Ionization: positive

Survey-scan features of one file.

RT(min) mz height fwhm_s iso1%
4.41 1413.397 4.0e1 3 -
4.41 1465.319 3.8e1 2 -
4.41 657.179 2.7e1 3 -
4.42 1574.454 3.5e1 3 -
4.42 624.436 2.5e1 4 -
4.42 484.242 2.4e1 4 -
4.42 648.183 1.8e1 6 -
4.42 803.203 1.5e1 4 -
4.43 559.061 1.4e1 4 -
4.43 1301.317 1.2e1 2 -
4.44 580.197 3.4e1 3 -
4.44 658.207 9.3e0 8 -
4.46 158.972 4.8e1 6 -
4.46 202.099 3.3e1 3 -
4.47 155.043 1.3e1 4 -
4.48 339.087 1.6e1 5 -
4.49 209.089 1.3e1 4 -
4.50 155.007 2.7e1 4 -
4.50 127.046 1.5e1 4 -
4.50 100.513 9.1e0 11 -
4.51 113.969 5.0e1 26 -
4.51 609.163 2.3e1 3 -
4.51 182.988 1.4e1 5 -
4.52 536.229 5.0e1 4 -
4.52 307.106 1.1e1 5 -
4.52 597.177 3.9e1 5 -
4.52 111.984 1.1e1 6 -
4.55 110.023 1.4e1 10 -
4.56 158.968 5.2e1 7 -
4.56 415.116 4.8e1 2 -
4.56 111.024 2.9e1 20 -
4.56 165.062 1.0e1 3 -
4.57 102.098 1.7e1 6 -
4.57 128.959 3.4e1 12 -
4.57 756.328 2.9e1 5 -
4.60 462.279 2.3e1 4 -
4.60 235.190 1.5e1 6 -
4.60 158.010 1.4e1 8 -
4.60 201.013 1.3e1 7 -
4.61 115.969 1.1e1 5 -
